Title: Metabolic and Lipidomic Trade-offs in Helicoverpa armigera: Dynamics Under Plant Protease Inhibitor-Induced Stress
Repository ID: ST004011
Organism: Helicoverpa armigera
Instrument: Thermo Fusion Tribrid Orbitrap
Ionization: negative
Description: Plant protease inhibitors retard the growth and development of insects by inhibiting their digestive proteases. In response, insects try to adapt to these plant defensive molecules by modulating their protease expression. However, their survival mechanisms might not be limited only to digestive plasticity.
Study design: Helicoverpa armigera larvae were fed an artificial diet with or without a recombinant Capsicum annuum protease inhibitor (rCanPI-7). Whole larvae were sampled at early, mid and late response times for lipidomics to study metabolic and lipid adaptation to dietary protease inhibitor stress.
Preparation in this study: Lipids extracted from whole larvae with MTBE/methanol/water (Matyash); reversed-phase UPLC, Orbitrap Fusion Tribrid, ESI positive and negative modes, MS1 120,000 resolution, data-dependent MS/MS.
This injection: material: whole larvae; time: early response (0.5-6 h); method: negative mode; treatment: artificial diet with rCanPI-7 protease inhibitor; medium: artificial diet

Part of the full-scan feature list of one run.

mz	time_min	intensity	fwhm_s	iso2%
599.395	6.31	2.2e4	15	-
369.300	6.31	1.5e4	14	-
555.345	6.31	1.1e4	21	-
238.931	6.34	4.6e4	106	-
565.374	6.34	2.6e4	15	-
434.862	6.34	1.4e4	51	-
511.884	6.34	1.3e4	49	-
390.880	6.34	1.1e4	49	-
306.919	6.37	9.0e4	106	-
643.264	6.37	3.8e4	14	-
469.912	6.37	2.6e4	67	-
366.874	6.37	1.3e4	62	-
675.335	6.40	9.7e4	14	7
515.352	6.40	2.9e4	14	-
333.938	6.40	2.1e4	69	-
364.877	6.40	1.8e4	47	-
502.849	6.40	1.7e4	53	-
380.166	6.40	1.6e4	30	-
512.877	6.42	4.1e4	69	-
376.903	6.42	3.3e4	106	-
640.839	6.42	2.4e4	51	-
567.260	6.42	1.6e4	10	-
415.285	6.42	1.3e4	12	-
443.897	6.42	1.1e4	69	-
635.416	6.45	3.4e4	16	-
500.852	6.45	2.6e4	47	-
1009.588	6.45	2.0e4	9	-
296.890	6.45	1.7e4	49	-
428.316	6.48	6.3e4	16	-
475.338	6.48	3.5e4	12	-
587.359	6.48	2.3e4	9	-
570.836	6.48	1.8e4	40	-
590.902	6.48	1.4e4	94	-
1123.565	6.48	1.0e4	7	-
792.859	6.51	3.8e4	46	-
483.278	6.51	1.3e4	18	-
428.961	6.51	1.2e4	56	-
579.872	6.51	1.2e4	58	-
506.861	6.51	1.1e4	47	-
401.925	6.54	2.6e4	49	-
537.900	6.54	2.4e4	44	-
648.852	6.54	2.2e4	47	-
708.826	6.54	1.8e4	40	-
646.856	6.57	6.7e4	62	-
368.316	6.57	4.8e4	14	-
308.916	6.57	3.0e4	83	-
432.865	6.57	2.4e4	51	-
526.855	6.57	1.8e4	58	-
874.544	6.57	1.7e4	18	-
704.815	6.57	1.6e4	40	-
240.928	6.57	1.5e4	106	-
776.814	6.57	1.4e4	28	-
496.949	6.57	1.2e4	42	-
734.829	6.57	1.2e4	38	-
391.896	6.57	1.0e4	42	-
928.834	6.57	1.0e4	19	-
808.833	6.57	1.0e4	44	-
435.893	6.57	1.0e4	47	-
541.368	6.60	6.7e4	16	-
572.851	6.60	2.8e4	49	-
655.360	6.60	2.4e4	14	-
860.846	6.60	2.2e4	26	-
594.842	6.60	1.9e4	63	-
265.950	6.60	1.2e4	76	-
626.384	6.60	1.1e4	9	-
277.122	6.60	1.1e4	12	-
699.356	6.60	1.1e4	16	-
784.828	6.60	1.1e4	35	-
673.875	6.60	1.1e4	37	-
372.311	6.60	1.1e4	18	-
574.848	6.60	9.5e3	54	-
643.850	6.60	9.1e3	38	-
444.890	6.63	4.2e4	83	-
718.855	6.63	3.8e4	49	-
786.842	6.63	2.5e4	30	-
362.283	6.63	1.4e4	12	-
854.830	6.63	1.4e4	23	-
730.816	6.63	1.2e4	49	-
298.887	6.63	1.1e4	46	-
725.875	6.63	1.1e4	54	-
527.870	6.63	1.0e4	46	-
635.290	6.63	9.7e3	12	-
327.290	6.63	9.5e3	21	-
714.843	6.66	4.7e4	56	-
580.865	6.66	3.7e4	62	-
504.864	6.66	3.3e4	51	-
782.831	6.66	3.0e4	38	-
568.840	6.66	2.6e4	47	-
619.421	6.66	2.1e4	21	-
458.868	6.66	1.8e4	56	-
605.887	6.66	1.8e4	44	-
850.818	6.66	1.6e4	28	-
716.840	6.66	1.5e4	42	-
662.829	6.66	1.4e4	44	-
679.416	6.66	1.3e4	47	-
706.811	6.66	1.2e4	31	-
438.873	6.66	1.1e4	51	-
360.974	6.66	9.7e3	51	-
575.863	6.66	9.3e3	71	-
721.537	6.69	4.8e4	20	-
636.827	6.69	2.4e4	35	-
638.824	6.69	1.6e4	40	-
644.851	6.69	1.4e4	37	-
772.802	6.69	1.3e4	28	-
926.537	6.69	1.0e4	28	-
849.584	6.69	9.7e3	18	-
858.550	6.72	5.8e4	38	-
596.393	6.72	5.0e4	14	-
411.311	6.72	1.2e4	20	-
590.450	6.78	7.1e4	53	-
737.254	6.78	6.8e4	18	-
805.241	6.78	4.8e4	21	-
873.228	6.78	3.5e4	20	-
550.281	6.78	3.2e4	11	-
941.215	6.78	3.2e4	14	-
523.262	6.78	2.4e4	14	34
1009.203	6.78	2.2e4	9	-
795.212	6.78	1.9e4	9	-
591.250	6.78	1.8e4	12	-
727.225	6.78	1.6e4	11	-
776.514	6.78	1.2e4	20	-
637.432	6.78	1.1e4	12	-
799.224	6.78	1.1e4	12	-
863.199	6.78	1.0e4	9	-
731.237	6.78	9.9e3	12	-
703.527	6.81	3.0e4	21	-
500.395	6.81	2.5e4	18	-
659.238	6.81	2.2e4	9	-
591.320	6.81	1.9e4	7	-
465.323	6.81	1.3e4	14	-
367.246	6.84	1.5e4	23	-
897.649	6.84	9.3e3	9	-
1020.659	6.87	5.9e4	12	18
494.333	6.87	4.5e4	12	-
770.498	6.87	2.9e4	39	-
711.505	6.87	2.8e4	14	-
499.363	6.87	2.6e4	20	-
779.407	6.87	2.5e4	11	-
611.429	6.87	2.5e4	43	-
856.533	6.87	2.5e4	23	-
1042.641	6.87	2.3e4	11	-
514.374	6.87	1.8e4	12	-
371.900	6.87	1.7e4	169	-
855.525	6.87	1.1e4	9	-
663.157	6.87	1.1e4	14	-
701.476	6.87	1.0e4	16	-
400.155	6.90	7.0e4	18	-
559.307	6.90	6.2e4	18	-
594.395	6.90	5.8e4	11	-
361.163	6.90	5.4e4	29	-
374.132	6.90	4.7e4	9	-
525.379	6.90	4.3e4	16	-
353.163	6.90	3.3e4	14	-
381.161	6.90	3.1e4	16	-
693.494	6.90	2.8e4	11	-
433.112	6.90	2.6e4	13	-
423.145	6.90	2.6e4	11	-
695.282	6.90	2.5e4	14	-
551.304	6.90	2.4e4	16	-
430.113	6.90	2.3e4	11	-
462.320	6.90	2.3e4	9	-
442.166	6.90	2.2e4	14	-
707.474	6.90	2.1e4	14	-
431.111	6.90	2.0e4	11	-
384.161	6.90	1.8e4	16	-
427.114	6.90	1.8e4	11	-
478.330	6.90	1.7e4	16	-
432.113	6.90	1.6e4	11	-
1147.433	6.90	1.6e4	29	-
681.449	6.90	1.3e4	11	-
683.465	6.90	1.3e4	11	-
429.112	6.90	1.2e4	9	-
657.421	6.90	1.2e4	7	-
510.153	6.90	1.2e4	13	-
485.282	6.90	1.2e4	29	-
611.490	6.90	1.2e4	16	-
831.257	6.90	1.1e4	20	-
323.220	6.90	1.1e4	13	-
768.482	6.90	9.8e3	43	-
943.471	6.93	6.0e4	29	18
371.153	6.93	5.7e4	16	-
473.282	6.93	3.5e4	52	-
627.294	6.93	3.2e4	21	-
709.489	6.93	3.0e4	16	-
1011.458	6.93	2.7e4	50	-
691.479	6.93	2.1e4	13	-
1079.445	6.93	2.0e4	39	-
439.888	6.93	1.7e4	174	-
769.500	6.93	1.7e4	23	-
699.460	6.93	1.6e4	20	-
651.387	6.93	1.6e4	21	-
763.269	6.93	1.5e4	21	-
435.115	6.93	1.4e4	12	-
613.388	6.93	1.2e4	11	-
527.182	6.93	9.5e3	14	-
599.395	6.96	7.0e4	16	-
338.197	6.96	5.6e4	55	-
353.269	6.96	4.9e4	21	-
763.536	6.96	2.1e4	9	-
481.332	6.96	1.7e4	20	-
